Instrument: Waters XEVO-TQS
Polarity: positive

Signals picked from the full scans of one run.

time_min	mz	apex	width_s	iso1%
3.45	118.998	2.1e7	25	-
3.45	119.062	2.1e7	25	-
3.45	119.254	2.1e7	19	-
3.45	118.806	2.0e7	19	-
3.45	118.870	1.7e7	25	-
3.45	118.742	1.5e7	22	-
3.45	118.678	1.4e7	25	-
3.45	119.318	1.3e7	22	-
3.45	118.613	1.2e7	22	-
3.50	135.959	1.0e8	13	-
3.50	136.023	9.3e7	13	-
3.50	136.087	9.0e7	13	-
3.50	136.151	8.8e7	13	-
3.50	135.895	8.7e7	13	-
3.50	135.831	8.5e7	13	-
3.50	135.767	8.5e7	13	-
3.50	135.703	8.0e7	13	-
3.50	136.215	7.3e7	13	-
3.50	135.639	6.4e7	13	-
3.50	136.279	5.6e7	13	-
3.50	135.575	5.3e7	13	-
3.50	136.343	3.3e7	22	-
3.50	135.511	2.9e7	22	-
3.50	358.953	1.9e7	25	-
3.50	122.006	1.8e7	9	-
3.50	122.134	1.7e7	9	-
3.50	358.825	1.7e7	19	-
3.50	121.942	1.6e7	25	-
3.50	121.878	1.5e7	35	-
3.50	122.198	1.5e7	25	-
3.50	122.070	1.5e7	9	-
3.50	121.814	1.3e7	19	-
3.50	375.018	1.2e7	16	-
3.50	374.954	1.1e7	19	-
3.50	375.082	1.0e7	16	-
3.50	374.890	9.4e6	19	-
3.50	385.963	9.1e6	22	-
3.50	375.210	8.1e6	19	-
3.55	139.735	1.7e7	51	-
3.55	139.799	1.5e7	47	-
3.61	139.543	1.1e7	41	-
3.66	178.970	1.6e7	9	-
3.66	178.842	1.6e7	9	-
3.66	161.753	8.6e6	13	-
3.71	163.993	9.2e6	47	-
3.71	163.737	8.8e6	22	-
3.71	164.121	8.7e6	32	-
3.71	163.865	8.4e6	44	-
3.71	163.929	8.2e6	22	-
3.76	194.140	2.6e7	13	-
3.76	193.948	2.5e7	13	-
3.76	194.012	2.3e7	13	-
3.76	193.884	2.3e7	19	-
3.76	194.076	2.3e7	16	-
3.76	193.820	2.3e7	13	-
3.76	194.204	2.1e7	13	-
3.76	193.755	2.0e7	19	-
3.76	193.691	1.8e7	19	-
3.76	194.268	1.8e7	9	-
3.76	193.628	1.5e7	16	-
3.76	194.332	1.5e7	13	-
3.92	375.018	1.1e7	40	-
3.92	375.146	8.1e6	165	-
3.97	374.954	1.1e7	37	-
3.97	374.890	1.0e7	162	-
3.97	374.634	9.9e6	152	-
3.97	374.570	9.4e6	37	-
4.03	144.600	8.2e6	86	-
4.08	144.856	1.1e7	108	-
4.08	145.048	9.8e6	117	-
4.08	145.112	9.0e6	124	-
4.08	144.664	8.2e6	114	-
4.13	144.920	1.1e7	117	-
4.13	264.993	1.1e7	73	-
4.13	144.984	1.0e7	114	-
4.13	264.929	8.4e6	92	-
4.19	348.008	1.2e8	13	-
4.19	347.880	1.2e8	16	-
4.19	347.752	1.2e8	9	-
4.19	347.816	1.2e8	9	-
4.19	347.688	1.1e8	9	-
4.19	136.023	3.5e7	37	-
4.19	136.087	3.4e7	37	-
4.19	136.151	3.4e7	37	-
4.19	135.895	3.4e7	37	-
4.19	135.831	3.1e7	40	-
4.19	135.959	3.1e7	37	-
4.19	135.767	3.0e7	37	-
4.19	136.215	2.8e7	40	-
4.19	135.703	2.5e7	40	-
4.19	358.825	2.4e7	127	-
4.19	135.639	2.3e7	40	-
4.19	359.145	2.1e7	127	-
4.19	136.279	2.0e7	37	-
4.19	135.575	1.7e7	40	-
4.19	385.771	1.3e7	120	-
4.19	359.337	1.1e7	120	-
4.19	265.057	1.0e7	63	-
4.19	264.673	9.7e6	54	-
4.19	349.992	8.1e6	28	-
4.19	264.801	8.1e6	86	-
4.24	385.707	1.4e7	98	-
4.24	288.803	8.6e6	98	-
4.29	246.880	8.4e6	67	-
4.29	247.008	7.9e6	67	-
4.38	344.808	1.1e7	28	-
4.38	345.000	9.4e6	57	-
4.38	345.064	9.2e6	34	-
4.38	264.737	8.6e6	86	-
4.38	345.128	8.4e6	41	-
4.38	344.872	8.2e6	31	-
4.38	344.936	8.2e6	48	-
4.38	344.552	8.0e6	24	-
4.38	344.744	7.9e6	43	-
4.43	265.185	9.4e6	67	-
4.43	265.121	9.2e6	63	-
4.43	144.728	9.0e6	127	-
4.43	264.865	9.0e6	73	-
4.43	288.867	8.8e6	127	-
4.49	358.761	2.2e7	127	-
4.49	358.697	2.0e7	143	-
4.49	358.569	1.8e7	124	-
4.49	358.633	1.8e7	130	-
4.49	358.505	1.5e7	127	-
4.49	385.835	1.2e7	117	-
4.49	144.792	1.1e7	130	-
4.49	287.971	8.9e6	143	-
4.49	289.059	8.3e6	117	-
4.54	358.953	2.3e7	127	-
4.54	358.889	2.2e7	124	-
4.54	386.027	1.2e7	127	-
4.54	429.550	9.4e6	127	-
4.54	385.515	9.2e6	124	-
4.59	359.017	2.3e7	130	-
4.59	359.081	2.2e7	127	-
4.59	429.742	1.4e7	124	-
4.59	359.273	1.4e7	124	-
4.59	149.080	8.4e6	124	-
4.59	429.486	8.3e6	127	-
4.59	346.088	8.0e6	152	-
4.64	429.998	1.3e7	143	-
4.64	386.091	1.2e7	124	-
4.64	430.190	1.1e7	165	-
4.64	148.888	9.0e6	130	-
4.64	148.824	8.4e6	127	-
4.64	148.952	7.9e6	130	-
4.70	386.155	1.1e7	120	-
4.70	288.931	8.8e6	111	-
4.77	345.896	8.6e6	143	-
4.82	394.732	8.2e6	168	-
4.87	287.651	9.9e6	95	-
4.87	359.465	8.5e6	136	-
4.93	358.441	1.1e7	89	-
4.93	287.907	8.5e6	136	-
4.93	289.187	8.0e6	76	-
4.98	430.126	1.2e7	124	-
5.03	359.209	2.0e7	120	-
5.03	430.062	1.3e7	136	-
5.03	386.219	1.0e7	117	-
5.03	346.152	8.9e6	143	-
5.03	430.254	8.9e6	124	-
5.09	385.963	1.4e7	117	-
5.09	149.016	8.5e6	127	-
5.09	394.796	8.4e6	231	-
5.09	148.696	7.9e6	133	-
5.19	500.852	8.1e6	108	-
5.24	429.934	1.4e7	136	-
5.24	429.806	1.4e7	120	-
5.24	429.678	1.3e7	130	-
5.24	429.870	1.1e7	127	-
5.30	385.643	1.2e7	120	-
5.30	149.144	8.5e6	133	-
5.35	374.698	9.6e6	125	-
5.40	385.899	1.3e7	124	-
5.45	385.579	1.1e7	120	-
5.56	359.401	8.2e6	120	-
5.72	429.614	1.1e7	117	-
9.46	230.878	2.1e7	481	-
9.83	230.494	9.4e6	471	-
10.25	231.070	2.2e7	481	-
10.31	230.622	1.6e7	475	-
11.89	231.327	9.2e6	449	-
12.57	230.750	2.0e7	471	-
13.52	230.558	1.3e7	481	-
14.10	230.942	2.4e7	471	-
14.10	231.199	1.8e7	478	-
14.15	230.814	2.0e7	475	-
14.15	231.134	1.9e7	478	-
14.42	230.686	1.8e7	471	-
14.89	231.007	2.2e7	471	-
14.89	231.263	1.3e7	481	-
15.21	191.003	1.2e7	41	-
15.21	191.067	1.2e7	44	-
15.21	191.131	1.1e7	54	-
15.21	190.875	1.1e7	47	-
15.21	191.195	1.0e7	44	-
15.21	191.259	9.0e6	57	-
15.21	190.683	8.5e6	63	-
15.21	190.619	8.5e6	38	-
15.26	148.888	2.8e7	16	-
